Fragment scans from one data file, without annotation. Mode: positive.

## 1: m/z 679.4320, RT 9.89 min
(54.9436 3.5) / (455.1786 5.1) / (511.2432 100.0) / (513.1216 5.7) / (602.6556 5.4)

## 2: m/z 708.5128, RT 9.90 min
(59.0494 14.1) / (64.9026 12.3) / (65.9855 13.3) / (66.0427 12.8) / (104.0885 12.8) / (116.9442 17.7) / (131.1049 17.4) / (206.0056 14.1) / (495.2664 26.8) / (551.3307 100.0) / (607.3893 68.1) / (663.4481 33.4)

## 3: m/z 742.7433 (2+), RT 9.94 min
(214.7848 3.0) / (223.0637 3.5) / (408.8176 6.6) / (426.8295 4.1) / (428.7400 3.8) / (492.7557 5.2) / (510.7664 36.9) / (528.7773 100.0) / (546.7883 97.8) / (608.7438 5.6) / (720.7181 4.3) / (914.9075 3.8) / (1242.3099 4.0)

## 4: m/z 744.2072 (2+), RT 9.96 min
(149.0446 6.6) / (151.5707 3.6) / (156.7092 3.5) / (176.4050 3.3) / (176.7139 3.2) / (221.0842 7.6) / (225.0422 6.0) / (239.0950 23.2) / (246.9240 3.6) / (281.0508 22.6) / (299.0615 100.0) / (333.1322 3.9) / (341.0186 4.8) / (344.9755 5.7) / (355.0699 22.0) / (359.0291 36.8) / (415.0347 33.7) / (429.0901 28.2) / (503.1096 25.9) / (530.7350 5.4) / (548.7514 49.0)

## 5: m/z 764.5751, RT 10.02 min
(61.9682 2.8) / (87.9991 2.7) / (89.9131 3.2) / (102.1279 100.0) / (242.2184 3.3)

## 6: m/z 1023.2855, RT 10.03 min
(87.9034 74.9) / (101.9227 62.8) / (138.0728 91.9) / (242.9633 81.8) / (540.0379 76.7) / (604.4172 84.2) / (673.7022 89.9) / (937.9603 100.0)

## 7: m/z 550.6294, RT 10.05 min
(56.2399 1.6) / (90.7537 1.7) / (107.8028 2.1) / (217.5430 2.0) / (237.2238 2.2) / (257.5083 2.2) / (425.3859 1.9) / (550.6286 100.0)

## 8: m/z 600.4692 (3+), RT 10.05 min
(133.0861 21.9) / (164.8059 2.4) / (177.1121 15.7) / (260.7151 2.5) / (274.8587 2.7) / (284.2795 3.6) / (284.8893 5.5) / (294.3666 3.0) / (368.8268 4.9) / (386.8367 28.7) / (404.8481 100.0) / (415.2543 38.5) / (426.5169 3.3) / (491.2371 2.8) / (559.2186 3.2) / (600.4718 5.1) / (741.5294 3.4) / (778.0394 3.5) / (801.2255 3.4) / (849.7715 4.0) / (1303.4401 4.0) / (1377.4681 3.9)

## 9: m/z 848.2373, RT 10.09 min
(237.0792 100.0) / (264.8312 2.6) / (311.0978 3.1) / (355.0690 3.8) / (671.7383 2.7) / (690.5334 2.7)

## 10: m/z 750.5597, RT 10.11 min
(88.1122 100.0)

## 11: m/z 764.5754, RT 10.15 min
(60.9585 2.7) / (102.1279 100.0) / (113.0505 3.2) / (202.8915 3.2) / (309.7850 3.7) / (397.4029 3.3)

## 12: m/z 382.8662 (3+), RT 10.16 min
(142.9483 9.3) / (164.9302 67.7) / (244.8962 6.3) / (262.9068 20.0) / (266.8784 46.1) / (284.8890 100.0) / (346.8446 4.5) / (364.8542 5.9) / (382.8648 2.5)

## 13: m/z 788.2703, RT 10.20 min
(145.0913 2.8) / (203.0852 2.3) / (237.0792 100.0) / (263.3124 2.4) / (279.2852 2.3) / (311.0974 3.9) / (390.9535 2.4) / (391.0097 2.2) / (590.9424 2.6)

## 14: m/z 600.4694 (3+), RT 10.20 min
(133.0854 14.3) / (164.9301 3.7) / (177.1128 4.8) / (230.5343 2.2) / (272.0470 2.2) / (284.8904 3.4) / (331.2808 2.3) / (371.2295 2.7) / (382.8642 3.8) / (386.8362 23.8) / (404.8473 100.0) / (415.2533 27.7) / (541.9103 2.5) / (565.2095 2.5) / (600.4680 9.9) / (637.8261 3.2) / (645.0994 2.5) / (1310.5157 3.4) / (1349.7285 3.4)

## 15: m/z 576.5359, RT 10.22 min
(63.0095 84.2) / (100.9449 87.1) / (314.0152 86.1) / (348.7694 100.0) / (514.6553 92.2) / (545.2923 96.3)

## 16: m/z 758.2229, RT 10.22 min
(73.0469 14.6) / (91.0574 7.8) / (149.0451 19.7) / (167.0552 16.6) / (221.0847 11.2) / (225.0428 13.7) / (239.0950 18.5) / (281.0507 17.8) / (285.0102 6.3) / (299.0618 100.0) / (341.0169 12.2) / (344.9778 5.0) / (355.0703 28.9) / (359.0286 45.4) / (415.0372 29.1) / (429.0891 24.2) / (503.1078 11.0)

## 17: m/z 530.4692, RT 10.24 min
(53.9507 8.6) / (103.9410 7.6) / (165.0423 10.6) / (262.8282 7.9) / (263.1878 8.2) / (363.1390 8.3) / (412.4428 9.3) / (515.4462 100.0) / (530.4660 40.9)

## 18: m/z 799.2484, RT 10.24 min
(59.0608 100.0)

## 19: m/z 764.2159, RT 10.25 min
(73.0470 15.5) / (102.1278 100.0) / (149.0451 6.6) / (151.0420 6.6) / (227.0401 6.3) / (241.0923 7.2) / (242.0911 5.3) / (283.0490 5.7) / (299.0603 23.8) / (300.0623 24.5) / (301.0587 50.2) / (302.0597 23.9) / (303.0585 22.4) / (358.0701 13.9) / (359.0663 12.4) / (361.0261 21.2) / (362.0276 17.5) / (363.0233 17.3) / (417.0358 6.5) / (418.0381 5.8) / (419.0351 14.5) / (433.0840 6.4)

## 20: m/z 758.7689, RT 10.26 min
(73.0469 17.6) / (149.0450 27.8) / (167.0556 12.5) / (221.0842 15.9) / (225.0430 14.8) / (239.0950 24.5) / (281.0510 28.5) / (282.0514 7.3) / (299.0618 100.0) / (300.0624 24.7) / (341.0176 14.6) / (344.9764 6.9) / (355.0701 29.7) / (356.0704 10.1) / (359.0286 42.7) / (360.0289 12.4) / (415.0369 28.4) / (416.0373 10.9) / (429.0888 22.3) / (430.0891 9.6) / (503.1073 10.7) / (504.1086 6.9)

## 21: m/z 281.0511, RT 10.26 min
(73.0459 2.4) / (91.0561 1.3) / (149.0231 1.3) / (150.0263 2.1) / (151.0266 2.0) / (190.1913 1.2) / (221.0844 11.8) / (239.0950 26.8) / (265.0187 6.9) / (266.9996 5.3) / (281.0510 100.0)

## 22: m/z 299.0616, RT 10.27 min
(50.9980 0.9) / (52.0046 0.9) / (87.9046 1.1) / (134.0611 1.2) / (182.0728 1.2) / (206.8750 1.4) / (281.0514 20.8) / (299.0615 100.0)

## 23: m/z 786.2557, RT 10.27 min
(66.0204 79.6) / (92.9535 76.2) / (423.2224 91.3) / (540.5739 100.0)

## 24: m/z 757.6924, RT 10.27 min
(73.0468 14.6) / (91.0575 4.4) / (149.0450 23.0) / (167.0555 10.8) / (221.0843 14.6) / (223.0638 2.1) / (225.0430 14.6) / (239.0949 25.1) / (281.0509 27.6) / (285.0098 4.6) / (295.1031 4.0) / (299.0617 100.0) / (341.0178 14.1) / (344.9765 6.4) / (355.0699 31.5) / (359.0285 44.2) / (415.0368 33.0) / (429.0889 29.4) / (503.1079 16.1)

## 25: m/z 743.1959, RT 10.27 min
(110.9318 11.6) / (266.8235 16.9) / (418.6944 15.3) / (528.7790 100.0) / (546.7873 81.2) / (571.5462 15.2)

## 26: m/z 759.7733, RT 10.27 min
(73.0468 30.3) / (149.0449 38.1) / (167.0555 16.1) / (221.0842 19.3) / (225.0426 17.9) / (239.0948 27.0) / (281.0508 34.5) / (282.0515 15.9) / (299.0616 100.0) / (300.0622 48.8) / (301.0592 26.0) / (341.0178 15.4) / (355.0697 25.9) / (356.0705 18.3) / (359.0283 38.5) / (360.0287 24.5) / (361.0262 15.3) / (415.0367 22.8) / (416.0371 22.3) / (417.0345 13.9) / (429.0886 15.6) / (430.0893 14.9)

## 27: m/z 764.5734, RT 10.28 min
(73.0468 32.0) / (102.1279 100.0) / (149.0453 30.1) / (151.0420 24.0) / (167.0553 22.5) / (227.0395 24.0) / (239.0951 23.6) / (241.0922 32.0) / (283.0492 21.7) / (299.0622 32.8) / (300.0625 48.3) / (301.0595 99.6) / (302.0610 52.8) / (303.0576 65.0) / (357.0696 21.3) / (358.0695 20.2) / (359.0668 21.8) / (361.0269 51.4) / (362.0276 38.5) / (363.0237 31.1) / (418.0381 23.7) / (419.0345 33.3)

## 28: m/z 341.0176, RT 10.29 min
(73.0470 54.6) / (91.0576 22.5) / (281.0508 23.4) / (299.0618 100.0) / (324.9861 19.2) / (341.0175 33.3)

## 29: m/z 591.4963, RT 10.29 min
(83.9586 5.0) / (87.9106 5.0) / (226.9277 4.8) / (320.0563 5.9) / (357.8304 4.8) / (542.3550 6.0) / (591.4949 100.0)

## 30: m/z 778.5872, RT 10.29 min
(115.9739 5.5) / (115.9941 4.8) / (116.1436 100.0) / (327.0132 5.3) / (520.1264 5.6) / (768.6206 5.3)

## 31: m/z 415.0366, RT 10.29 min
(73.0471 41.6) / (91.0575 17.0) / (119.0856 100.0) / (127.0870 2.1) / (155.8342 2.4) / (215.7887 2.5) / (319.2478 2.4) / (326.9667 16.4) / (344.9767 77.0) / (355.0725 2.9) / (415.0370 87.5)

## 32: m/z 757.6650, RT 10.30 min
(73.0468 15.7) / (91.0574 4.2) / (147.0652 2.7) / (149.0449 23.3) / (167.0555 10.2) / (221.0843 16.1) / (225.0428 15.3) / (239.0949 22.9) / (281.0508 28.1) / (285.0100 4.4) / (295.1039 4.5) / (299.0616 100.0) / (326.9651 2.4) / (341.0176 15.0) / (344.9765 6.9) / (355.0699 31.2) / (359.0284 42.4) / (415.0367 33.6) / (429.0887 27.1) / (475.0038 2.5) / (503.1077 15.3)

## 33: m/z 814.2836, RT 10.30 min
(74.0966 100.0) / (92.0429 4.9) / (103.0970 4.3) / (109.1105 4.0) / (111.0340 4.3) / (327.9738 5.1) / (442.8913 6.2) / (680.1569 5.6)

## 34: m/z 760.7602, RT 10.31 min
(73.0469 27.5) / (149.0450 37.5) / (167.0555 16.6) / (221.0845 19.8) / (225.0430 19.4) / (239.0950 27.3) / (281.0510 29.0) / (282.0518 16.7) / (283.0489 16.8) / (299.0618 100.0) / (300.0625 53.8) / (301.0596 57.6) / (355.0702 21.5) / (356.0711 15.8) / (357.0682 21.4) / (359.0285 33.0) / (360.0288 26.4) / (361.0266 33.4) / (415.0366 19.0) / (416.0373 15.7) / (417.0351 27.8) / (431.0871 25.1)

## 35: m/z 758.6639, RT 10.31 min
(73.0469 16.7) / (149.0450 26.2) / (167.0556 11.6) / (221.0844 15.4) / (225.0430 13.1) / (239.0950 23.0) / (281.0509 28.6) / (285.0103 5.0) / (299.0618 100.0) / (300.0626 17.9) / (341.0176 17.3) / (344.9760 6.8) / (355.0701 28.8) / (356.0709 6.3) / (359.0286 39.3) / (360.0289 9.9) / (415.0369 29.2) / (416.0377 7.7) / (429.0889 22.3) / (430.0899 7.2) / (503.1081 12.4) / (504.1090 5.6)

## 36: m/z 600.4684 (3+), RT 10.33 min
(133.0860 19.7) / (164.9305 2.4) / (177.1119 11.1) / (262.2915 2.3) / (284.8890 11.7) / (365.5002 3.1) / (371.2326 2.9) / (386.8360 25.0) / (404.8474 100.0) / (415.2552 28.9) / (600.4725 12.2) / (1551.3027 5.1)

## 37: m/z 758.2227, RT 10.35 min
(73.0469 13.4) / (91.0575 5.3) / (149.0450 20.1) / (167.0555 15.0) / (221.0845 11.0) / (225.0431 14.8) / (239.0951 23.2) / (281.0513 20.3) / (285.0093 4.8) / (295.1031 3.2) / (299.0619 100.0) / (326.9636 2.1) / (341.0173 11.4) / (344.9766 7.9) / (355.0701 27.9) / (359.0287 43.7) / (415.0373 29.8) / (429.0894 24.8) / (475.0037 2.1) / (503.1080 13.0)

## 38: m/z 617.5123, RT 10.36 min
(53.0594 3.6) / (102.8846 3.9) / (351.4025 4.2) / (371.9324 4.5) / (420.8112 7.3) / (528.8936 4.7) / (540.0018 4.7) / (560.4094 4.8) / (617.5127 100.0)

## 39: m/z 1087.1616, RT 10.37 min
(83.8936 36.5) / (99.0289 37.1) / (149.0452 93.7) / (160.0915 38.2) / (167.0556 100.0) / (239.0948 64.3) / (272.3312 38.6) / (294.8649 51.9) / (300.0685 48.3) / (516.4900 47.2) / (534.9744 57.6) / (595.9397 49.8) / (803.9359 66.8) / (877.9546 50.0)

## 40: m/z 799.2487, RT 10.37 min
(59.0608 100.0) / (244.2596 11.1) / (247.1107 10.9) / (446.7426 10.8) / (501.7596 13.4) / (691.6147 10.6)

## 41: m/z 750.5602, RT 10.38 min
(88.1122 100.0)

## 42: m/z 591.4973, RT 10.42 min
(52.7087 4.4) / (67.2884 4.1) / (69.7029 5.0) / (71.5961 4.0) / (77.5823 4.4) / (82.5977 4.7) / (91.3745 32.3) / (100.7645 4.7) / (325.8616 4.9) / (395.4547 4.8) / (591.4973 100.0)

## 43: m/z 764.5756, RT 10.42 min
(59.0497 3.6) / (82.9258 3.5) / (102.1280 100.0) / (142.9484 4.7) / (557.4487 5.1) / (683.2052 4.3)

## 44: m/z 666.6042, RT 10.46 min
(56.9661 83.7) / (96.0811 89.6) / (96.9787 83.3) / (98.9092 79.5) / (158.1443 84.7) / (174.1771 100.0) / (233.1876 89.1)

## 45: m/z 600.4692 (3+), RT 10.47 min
(133.0859 16.7) / (176.5769 2.2) / (177.1119 12.1) / (212.7102 2.1) / (273.0369 2.6) / (284.8887 12.0) / (284.9187 2.7) / (382.8692 2.8) / (386.8371 32.8) / (404.8478 100.0) / (415.2536 25.9) / (600.4692 5.8) / (613.2041 2.8) / (682.3954 3.1) / (870.3849 3.1) / (985.6393 4.0) / (1147.4279 3.8) / (1631.0087 3.9)

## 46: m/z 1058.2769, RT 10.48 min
(171.1456 9.8) / (223.0647 10.1) / (285.0089 15.5) / (299.0622 35.0) / (355.0706 100.0) / (356.0706 53.7) / (357.0677 64.9) / (359.0272 20.6) / (360.0282 18.7) / (371.1028 11.0) / (460.0035 10.3) / (630.0709 11.4)

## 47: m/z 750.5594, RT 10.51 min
(88.1122 100.0)

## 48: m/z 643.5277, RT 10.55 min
(62.0935 1.4) / (244.2445 1.4) / (265.0850 1.5) / (352.9583 1.6) / (428.4839 1.7) / (533.2933 1.6) / (643.5277 100.0)

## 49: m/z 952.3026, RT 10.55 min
(80.0636 2.2) / (89.9002 2.5) / (237.0792 100.0) / (311.0971 12.5) / (423.2086 3.1) / (746.3971 3.1) / (871.6183 2.9)

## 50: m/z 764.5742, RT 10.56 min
(102.1279 100.0) / (156.1874 4.1) / (221.8213 4.0) / (597.7711 4.7) / (607.3848 4.2) / (738.6144 4.5) / (750.5209 5.0)

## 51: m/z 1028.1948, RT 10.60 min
(73.0470 99.0) / (149.0463 99.1) / (239.0930 76.3) / (602.9373 83.9) / (730.9102 100.0)

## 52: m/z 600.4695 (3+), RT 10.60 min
(133.0861 19.9) / (164.9308 2.1) / (177.1122 10.9) / (260.7980 2.4) / (284.8893 5.1) / (301.9088 2.5) / (368.8296 3.2) / (386.8378 31.8) / (404.8478 100.0) / (415.2537 33.0) / (450.3714 2.8) / (495.5851 2.7) / (495.6819 3.1) / (502.8220 3.7) / (506.3154 3.6) / (511.1078 2.8) / (565.5157 3.0) / (600.4691 4.3) / (919.1575 3.5) / (1508.5258 4.4)

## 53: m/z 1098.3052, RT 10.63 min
(201.1579 76.8) / (268.8225 82.4) / (284.2418 76.9) / (288.2927 77.9) / (373.8555 100.0) / (380.1527 84.6) / (444.4237 88.6)

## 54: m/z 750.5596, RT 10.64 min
(88.1122 100.0)

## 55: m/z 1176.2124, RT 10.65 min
(87.9077 13.0) / (134.1790 14.8) / (149.0455 52.7) / (167.0569 18.1) / (221.0842 54.7) / (225.0438 18.9) / (239.0952 28.5) / (299.0628 14.9) / (359.0296 23.8) / (460.9506 47.0) / (534.9717 24.3) / (594.9351 25.6) / (637.7678 18.2) / (654.8998 21.2) / (668.9534 33.6) / (742.9730 26.7) / (788.8864 100.0) / (802.9380 18.5) / (876.9595 23.0) / (877.8139 17.1) / (939.5571 17.3) / (1116.2539 16.3)

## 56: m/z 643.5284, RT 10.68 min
(58.8996 4.3) / (66.0174 4.5) / (92.0849 4.6) / (92.9018 4.9) / (103.0838 4.5) / (108.1122 4.9) / (242.8173 4.9) / (324.0613 5.4) / (445.3941 6.4) / (643.5287 100.0)

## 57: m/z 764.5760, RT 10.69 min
(102.1279 100.0) / (192.1152 3.7) / (199.8494 3.4) / (647.7322 3.6)

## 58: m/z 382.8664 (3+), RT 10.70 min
(142.9482 10.4) / (164.9302 69.5) / (244.8964 7.6) / (262.9069 19.6) / (266.8784 48.7) / (284.8890 100.0) / (346.8451 4.5) / (364.8555 5.2) / (382.8663 2.8)

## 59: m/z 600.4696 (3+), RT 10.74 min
(133.0856 16.3) / (161.6273 2.0) / (177.1121 9.8) / (284.8894 6.2) / (303.8560 2.2) / (338.3120 2.3) / (356.8954 2.7) / (382.8641 3.4) / (386.8364 27.8) / (404.8474 100.0) / (415.2540 37.5) / (442.1221 2.8) / (470.2805 2.6) / (600.4728 11.4) / (619.2081 2.6) / (695.7540 3.0) / (752.6371 3.2) / (1041.0638 3.0) / (1263.6371 3.2)

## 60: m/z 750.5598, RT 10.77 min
(88.1122 100.0) / (314.7682 2.0)

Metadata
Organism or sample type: Homo sapiens
MS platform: Thermo Q Exactive Orbitrap
Method: positive polarity, reversed-phase C18
Extract: butanol-methanol (1:1)
Material: LNCaP AI cells
Sample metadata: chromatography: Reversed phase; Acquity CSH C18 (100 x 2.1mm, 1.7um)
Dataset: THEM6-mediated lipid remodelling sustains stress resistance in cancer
